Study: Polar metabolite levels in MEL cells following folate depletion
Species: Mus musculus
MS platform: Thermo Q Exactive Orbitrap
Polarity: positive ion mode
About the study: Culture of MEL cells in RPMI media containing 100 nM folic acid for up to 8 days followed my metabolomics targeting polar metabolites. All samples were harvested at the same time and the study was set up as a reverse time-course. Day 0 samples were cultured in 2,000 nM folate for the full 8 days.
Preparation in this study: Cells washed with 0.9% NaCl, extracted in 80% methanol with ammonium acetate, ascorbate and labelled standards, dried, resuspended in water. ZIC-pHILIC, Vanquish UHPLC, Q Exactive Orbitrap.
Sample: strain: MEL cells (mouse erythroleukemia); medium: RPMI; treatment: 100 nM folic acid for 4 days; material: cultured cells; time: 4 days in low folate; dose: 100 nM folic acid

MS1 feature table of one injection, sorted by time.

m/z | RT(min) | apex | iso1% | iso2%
300.144 | 2.03 | 9.8e4 | - | -
311.269 | 2.03 | 9.0e4 | - | -
258.279 | 2.03 | 8.9e4 | - | -
510.319 | 2.03 | 8.8e4 | - | -
466.292 | 2.03 | 8.6e4 | - | -
426.261 | 2.03 | 8.5e4 | - | -
343.295 | 2.06 | 6.6e5 | 23 | -
240.123 | 2.06 | 6.3e5 | - | -
172.133 | 2.06 | 4.9e5 | - | -
450.321 | 2.06 | 4.0e5 | - | -
512.334 | 2.06 | 3.9e5 | 36 | -
198.185 | 2.06 | 3.4e5 | - | -
280.139 | 2.06 | 2.8e5 | - | -
495.379 | 2.06 | 2.4e5 | - | -
116.107 | 2.06 | 2.4e5 | - | -
243.206 | 2.06 | 2.1e5 | - | -
753.560 | 2.06 | 2.0e5 | - | -
217.191 | 2.06 | 1.8e5 | - | -
91.743 | 2.06 | 1.7e5 | - | -
793.555 | 2.06 | 1.6e5 | - | -
170.096 | 2.06 | 1.6e5 | - | -
306.191 | 2.06 | 1.3e5 | - | -
414.300 | 2.06 | 1.3e5 | - | -
185.184 | 2.06 | 1.3e5 | - | -
348.274 | 2.06 | 1.2e5 | - | -
268.175 | 2.06 | 1.1e5 | - | -
360.238 | 2.06 | 1.0e5 | - | -
254.175 | 2.06 | 9.3e4 | - | -
284.206 | 2.06 | 8.8e4 | - | -
263.112 | 2.06 | 1.2e5 | - | -
371.228 | 2.06 | 1.1e5 | - | -
472.302 | 2.06 | 5.0e4 | - | -
181.170 | 2.08 | 6.8e5 | - | -
308.170 | 2.08 | 5.3e5 | - | -
432.310 | 2.08 | 2.9e5 | 38 | -
822.634 | 2.08 | 2.0e5 | - | -
776.641 | 2.08 | 1.9e5 | - | -
771.570 | 2.08 | 1.9e5 | - | -
75.100 | 2.08 | 1.7e5 | - | -
727.545 | 2.08 | 1.6e5 | - | -
740.556 | 2.08 | 1.6e5 | - | -
266.172 | 2.08 | 1.3e5 | - | -
664.527 | 2.08 | 1.1e5 | - | -
274.274 | 2.08 | 1.0e5 | - | -
346.258 | 2.08 | 9.6e4 | - | -
294.191 | 2.09 | 1.6e5 | - | -
350.210 | 2.09 | 1.5e5 | 13 | -
416.285 | 2.09 | 1.3e5 | - | -
273.217 | 2.09 | 1.1e5 | - | -
451.325 | 2.09 | 9.6e4 | - | -
238.201 | 2.11 | 5.7e5 | - | -
298.274 | 2.11 | 4.3e5 | 25 | -
190.090 | 2.11 | 2.4e5 | - | -
228.159 | 2.11 | 1.9e5 | - | -
279.170 | 2.11 | 1.7e5 | - | -
140.126 | 2.11 | 1.5e5 | - | -
305.152 | 2.11 | 1.5e5 | - | -
314.196 | 2.11 | 1.3e5 | - | -
254.248 | 2.11 | 1.2e5 | - | -
254.160 | 2.11 | 1.2e5 | - | -
272.258 | 2.13 | 4.3e5 | 24 | -
266.222 | 2.13 | 2.6e5 | - | -
327.201 | 2.13 | 2.2e5 | - | -
372.259 | 2.13 | 2.1e5 | - | -
310.186 | 2.13 | 1.8e5 | - | -
168.138 | 2.13 | 1.7e5 | - | -
125.071 | 2.13 | 1.5e5 | - | -
805.555 | 2.13 | 1.4e5 | - | -
269.222 | 2.13 | 1.2e5 | - | -
467.348 | 2.13 | 8.5e4 | - | -
494.266 | 2.13 | 8.4e4 | - | -
269.211 | 2.13 | 8.4e4 | - | -
321.147 | 2.13 | 8.3e4 | - | -
303.308 | 2.13 | 7.7e4 | - | -
298.346 | 2.13 | 7.5e4 | - | -
85.076 | 2.15 | 5.4e5 | - | -
164.074 | 2.15 | 5.3e5 | - | -
245.186 | 2.15 | 4.9e5 | - | -
526.258 | 2.15 | 2.0e5 | 23 | -
286.274 | 2.15 | 1.8e5 | - | -
210.133 | 2.15 | 1.7e5 | - | -
478.301 | 2.15 | 1.7e5 | - | -
281.095 | 2.15 | 1.5e5 | - | -
729.590 | 2.15 | 1.2e5 | - | -
534.312 | 2.15 | 1.2e5 | - | -
313.175 | 2.15 | 1.1e5 | - | -
302.268 | 2.15 | 1.1e5 | - | -
276.180 | 2.15 | 1.0e5 | - | -
265.097 | 2.15 | 1.0e5 | - | -
437.242 | 2.15 | 9.0e4 | - | -
305.171 | 2.15 | 8.1e4 | - | -
450.270 | 2.16 | 1.0e5 | - | -
328.232 | 2.18 | 6.0e5 | - | -
174.149 | 2.18 | 5.4e5 | - | -
219.113 | 2.18 | 4.4e5 | - | -
142.123 | 2.18 | 3.9e5 | - | -
380.255 | 2.18 | 3.7e5 | 11 | -
214.180 | 2.18 | 3.4e5 | - | -
316.284 | 2.18 | 3.4e5 | - | -
156.138 | 2.18 | 3.0e5 | - | -
288.156 | 2.18 | 2.3e5 | - | -
315.264 | 2.18 | 2.2e5 | - | -
362.254 | 2.18 | 2.2e5 | - | -
229.154 | 2.18 | 2.2e5 | - | -
302.305 | 2.18 | 2.2e5 | - | -
528.274 | 2.18 | 1.8e5 | 20 | -
158.118 | 2.18 | 1.7e5 | - | -
361.365 | 2.18 | 1.6e5 | - | -
358.233 | 2.18 | 1.4e5 | - | -
288.253 | 2.18 | 1.4e5 | - | -
372.274 | 2.18 | 1.4e5 | - | -
268.211 | 2.18 | 1.2e5 | - | -
324.201 | 2.18 | 1.2e5 | - | -
183.149 | 2.18 | 1.2e5 | - | -
326.378 | 2.18 | 1.1e5 | - | -
464.285 | 2.18 | 1.1e5 | - | -
777.582 | 2.18 | 1.1e5 | - | -
378.239 | 2.18 | 9.9e4 | - | -
296.170 | 2.18 | 9.6e4 | - | -
280.263 | 2.18 | 8.2e4 | - | -
328.223 | 2.18 | 7.9e4 | - | -
516.273 | 2.18 | 7.7e4 | - | -
275.142 | 2.18 | 4.4e5 | - | -
303.227 | 2.18 | 2.0e5 | - | -
490.285 | 2.18 | 1.6e5 | - | -
260.185 | 2.18 | 1.6e5 | - | -
344.207 | 2.18 | 1.6e5 | - | -
288.180 | 2.18 | 1.5e5 | - | -
419.228 | 2.18 | 1.3e5 | - | -
334.222 | 2.18 | 1.2e5 | - | -
348.201 | 2.18 | 9.7e4 | - | -
261.217 | 2.20 | 6.5e5 | - | -
176.074 | 2.20 | 6.5e5 | - | -
198.149 | 2.20 | 4.7e5 | - | -
402.233 | 2.20 | 3.9e5 | - | -
274.164 | 2.20 | 2.3e5 | - | -
446.259 | 2.20 | 2.2e5 | - | -
361.244 | 2.20 | 2.1e5 | - | -
488.242 | 2.20 | 2.1e5 | - | -
202.086 | 2.20 | 2.0e5 | - | -
490.258 | 2.20 | 1.7e5 | - | -
316.186 | 2.20 | 1.6e5 | - | -
759.605 | 2.20 | 1.3e5 | - | -
374.171 | 2.20 | 1.3e5 | - | -
153.139 | 2.20 | 1.2e5 | - | -
371.181 | 2.20 | 1.2e5 | - | -
186.196 | 2.20 | 1.2e5 | - | -
860.612 | 2.20 | 1.1e5 | - | -
514.258 | 2.20 | 1.1e5 | - | -
340.259 | 2.20 | 1.1e5 | - | -
476.242 | 2.20 | 1.0e5 | - | -
322.222 | 2.20 | 9.9e4 | - | -
262.165 | 2.20 | 9.9e4 | - | -
474.226 | 2.20 | 9.3e4 | - | -
442.219 | 2.20 | 9.1e4 | - | -
260.149 | 2.20 | 8.7e4 | - | -
128.107 | 2.23 | 4.1e5 | - | -
815.691 | 2.23 | 2.3e5 | - | -
791.539 | 2.23 | 1.7e5 | - | -
358.207 | 2.23 | 1.4e5 | - | -
450.226 | 2.23 | 1.3e5 | - | -
793.554 | 2.23 | 1.3e5 | - | -
320.206 | 2.23 | 7.3e4 | - | -
305.243 | 2.23 | 7.0e4 | - | -
227.175 | 2.25 | 1.9e5 | - | -
743.539 | 2.25 | 1.7e5 | - | -
189.179 | 2.25 | 1.7e5 | - | -
722.595 | 2.25 | 1.1e5 | - | -
309.253 | 2.25 | 6.2e4 | - | -
308.206 | 2.25 | 6.1e4 | - | -
462.191 | 2.25 | 5.8e4 | - | -
194.085 | 2.28 | 3.8e5 | - | -
721.555 | 2.28 | 1.8e5 | - | -
138.091 | 2.28 | 1.5e5 | - | -
762.527 | 2.28 | 1.4e5 | - | -
131.162 | 2.28 | 9.9e4 | - | -
143.040 | 2.28 | 9.4e4 | - | -
257.152 | 2.28 | 9.2e4 | - | -
796.581 | 2.28 | 8.7e4 | - | -
288.112 | 2.28 | 8.5e4 | - | -
260.149 | 2.28 | 7.6e4 | - | -
254.160 | 2.28 | 7.4e4 | - | -
360.311 | 2.28 | 6.7e4 | - | -
272.138 | 2.28 | 5.7e4 | - | -
360.362 | 2.30 | 5.3e5 | - | -
177.112 | 2.30 | 1.8e5 | - | -
648.628 | 2.30 | 1.8e5 | - | -
787.663 | 2.30 | 1.6e5 | - | -
247.166 | 2.30 | 1.3e5 | - | -
125.107 | 2.30 | 1.0e5 | - | -
91.743 | 2.30 | 9.5e4 | - | -
130.050 | 2.30 | 8.6e4 | - | -
577.518 | 2.30 | 8.2e4 | - | -
133.086 | 2.30 | 7.8e4 | - | -
701.529 | 2.30 | 7.4e4 | - | -
447.345 | 2.30 | 6.1e4 | - | -
317.287 | 2.30 | 5.7e4 | - | -
465.376 | 2.30 | 5.3e4 | - | -
251.981 | 2.30 | 5.3e4 | - | -
400.378 | 2.30 | 5.2e4 | - | -
